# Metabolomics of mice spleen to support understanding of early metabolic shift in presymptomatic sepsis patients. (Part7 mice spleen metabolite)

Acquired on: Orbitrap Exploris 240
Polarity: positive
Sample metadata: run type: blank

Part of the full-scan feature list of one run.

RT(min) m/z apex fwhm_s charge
5.44 115.095 2.9e4 85 -
5.44 87.080 2.5e4 14 -
5.44 183.113 2.2e4 6 -
5.44 101.096 2.0e4 28 -
5.44 146.974 1.9e4 21 -
5.45 115.037 4.4e4 38 -
5.45 224.114 2.2e4 21 -
5.46 138.128 4.2e4 19 -
5.46 88.112 3.7e4 19 -
5.46 168.919 2.3e4 44 -
5.46 112.076 1.9e4 6 -
5.46 420.319 1.9e4 49 -
5.47 178.123 4.7e4 13 -
5.47 282.170 4.2e4 9 -
5.47 177.993 2.0e4 15 -
5.49 136.062 1.0e5 7 -
5.49 236.072 3.9e4 44 -
5.49 326.269 2.2e4 243 -
5.50 252.109 3.7e5 5 1
5.50 239.149 2.7e5 4 -
5.50 256.175 1.8e5 3 -
5.51 154.123 4.4e4 28 -
5.51 130.032 3.3e4 67 -
5.51 190.988 2.8e4 5 -
5.52 175.134 3.0e5 3 -
5.52 109.092 2.1e5 3 -
5.52 595.288 2.1e5 3 -
5.52 423.167 1.6e5 3 -
5.52 628.233 1.5e5 2 -
5.52 113.087 1.4e5 2 -
5.52 291.064 1.4e5 3 -
5.52 129.128 1.3e5 2 -
5.52 296.043 9.9e4 4 -
5.52 156.126 8.5e4 3 -
5.52 315.065 8.4e4 3 -
5.52 391.997 7.7e4 4 -
5.52 218.101 7.3e4 3 -
5.52 519.916 5.0e4 4 -
5.52 405.004 4.3e4 4 -
5.53 138.093 3.0e5 3 -
5.53 446.182 2.1e5 3 -
5.53 136.081 1.4e5 3 -
5.53 258.089 1.2e5 3 -
5.53 400.178 1.1e5 3 -
5.53 195.112 1.1e5 3 -
5.53 273.055 1.1e5 3 -
5.53 340.221 1.0e5 3 -
5.53 155.097 8.8e4 3 -
5.53 305.080 7.9e4 3 -
5.53 108.086 7.3e4 3 -
5.53 97.040 5.6e4 24 -
5.53 272.066 5.3e4 3 -
5.53 406.012 5.0e4 4 -
5.53 391.013 4.3e4 4 -
5.53 131.950 4.1e4 34 -
5.53 264.033 3.4e4 4 -
5.53 120.081 2.9e4 23 -
5.54 172.124 1.5e5 3 -
5.54 175.036 6.7e4 342 -
5.54 441.974 4.6e4 5 -
5.55 265.079 1.1e5 6 -
5.57 163.096 8.1e4 4 -
5.57 127.050 6.2e4 8 -
5.57 169.134 4.2e4 7 -
5.57 268.104 3.2e4 14 -
5.58 208.133 3.0e5 5 1
5.58 209.102 2.6e5 4 1
5.58 231.084 7.9e4 4 -
5.58 191.091 4.4e4 8 -
5.58 103.039 2.5e4 5 -
5.58 115.039 2.0e4 8 -
5.59 247.115 7.3e4 3 -
5.59 314.314 2.9e4 37 -
5.59 226.134 2.5e4 35 -
5.59 136.986 2.2e4 24 -
5.60 90.971 3.3e4 35 -
5.60 223.144 2.0e4 4 -
5.61 241.155 5.7e4 6 -
5.61 181.987 5.2e4 145 -
5.61 400.800 2.4e4 17 -
5.61 158.962 2.0e4 4 -
5.62 222.149 2.2e5 4 1
5.62 381.800 4.1e4 47 -
5.62 81.954 2.7e4 34 -
5.64 264.159 1.3e5 4 -
5.64 145.967 3.1e4 141 -
5.64 262.877 2.7e4 38 -
5.65 99.080 2.3e4 7 -
5.66 100.076 1.8e5 121 -
5.66 302.196 1.2e5 3 -
5.66 136.112 6.6e4 17 -
5.66 128.143 4.9e4 6 -
5.66 330.170 2.5e4 4 -
5.67 417.840 2.2e4 19 -
5.67 138.128 2.1e4 11 -
5.67 146.974 2.1e4 19 -
5.67 176.092 2.0e4 11 -
5.69 217.105 2.5e5 4 -
5.69 177.112 2.4e5 4 -
5.69 212.149 7.6e4 3 -
5.69 295.891 4.1e4 39 -
5.69 96.982 3.1e4 33 -
5.69 118.959 2.5e4 24 -
5.69 152.100 2.1e4 44 -
5.70 431.819 5.0e4 31 -
5.70 263.196 3.4e4 6 -
5.70 163.112 2.5e4 43 -
5.70 462.825 2.4e4 21 -
5.70 283.900 2.2e4 11 -
5.70 266.873 2.0e4 21 -
5.71 100.039 2.2e4 34 -
5.71 256.264 2.2e4 30 -
5.72 318.191 9.3e4 3 -
5.73 233.102 2.6e4 13 -
5.73 158.081 2.4e4 36 -
5.73 297.242 2.0e4 14 -
5.74 467.801 4.9e4 22 -
5.74 140.071 2.2e4 14 -
5.76 283.175 1.7e5 4 -
5.76 589.354 1.1e5 4 3
5.76 73.028 4.6e4 82 -
5.76 179.091 4.4e4 5 -
5.76 167.972 2.6e4 34 -
5.77 300.202 3.3e5 4 -
5.77 470.812 3.6e4 45 -
5.77 422.804 3.4e4 27 -
5.77 104.107 2.7e4 26 -
5.78 220.133 5.2e4 11 -
5.78 318.792 4.6e4 52 -
5.78 664.786 3.8e4 6 -
5.78 495.741 2.3e4 38 -
5.78 101.107 2.1e4 34 -
5.78 566.718 2.1e4 14 -
5.78 162.112 2.0e4 23 -
5.79 521.773 2.1e4 32 -
5.80 286.186 4.9e4 6 -
5.80 173.165 3.1e4 3 -
5.80 184.097 2.6e4 7 -
5.80 336.803 2.4e4 37 -
5.82 484.828 6.1e4 31 -
5.82 517.778 6.0e4 57 -
5.82 149.081 3.7e4 82 -
5.82 291.142 3.2e4 4 -
5.82 499.827 3.2e4 34 -
5.82 171.113 2.3e4 12 -
5.82 521.721 2.2e4 18 -
5.82 125.071 2.0e4 37 -
5.82 155.082 2.0e4 19 -
5.83 618.699 6.9e4 3 -
5.83 79.956 5.6e4 41 -
5.83 202.107 3.3e4 14 -
5.83 220.118 2.8e4 5 -
5.83 185.081 2.1e4 11 -
5.84 613.367 5.5e4 3 -
5.84 122.974 3.3e4 56 -
5.84 233.102 3.0e4 3 -
5.84 143.082 2.3e4 34 -
5.84 261.893 2.3e4 33 -
5.84 532.711 2.3e4 33 -
5.84 200.128 2.2e4 16 -
5.85 206.139 1.9e5 5 -
5.85 165.112 7.5e4 6 -
5.85 175.096 4.1e4 42 -
5.85 284.134 3.8e4 3 -
5.85 210.113 2.8e4 70 -
5.85 182.009 2.3e4 34 -
5.85 121.065 2.1e4 6 -
5.86 115.039 2.2e4 20 -
5.86 192.123 2.1e4 34 -
5.86 129.055 2.1e4 12 -
5.88 181.072 3.1e4 4 -
5.88 380.815 2.0e4 27 -
5.89 252.109 1.8e5 4 -
5.89 642.378 2.8e4 3 -
5.89 90.948 2.4e4 28 -
5.89 114.063 2.0e4 11 -
5.90 281.912 5.8e4 153 -
5.90 312.181 3.6e4 3 -
5.91 269.159 3.7e5 4 -
5.91 149.972 4.1e4 135 -
5.91 209.128 2.5e4 4 -
5.93 270.155 1.7e5 3 -
5.93 235.118 4.5e4 3 -
5.93 207.123 3.7e4 5 -
5.93 103.039 2.7e4 7 -
5.93 224.956 2.2e4 21 -
5.93 224.114 2.0e4 32 -
5.94 159.102 3.5e5 4 -
5.94 258.170 2.0e5 3 -
5.94 71.049 7.4e4 4 -
5.94 142.086 5.2e4 35 -
5.94 132.066 3.0e4 73 -
5.97 344.228 3.4e5 3 -
5.97 93.070 2.3e4 12 -
5.97 184.097 2.0e4 10 -
5.99 183.149 1.5e5 4 -
5.99 199.108 6.9e4 4 -
5.99 282.170 2.6e4 9 -
5.99 136.076 2.5e4 36 -
5.99 187.144 2.3e4 13 -
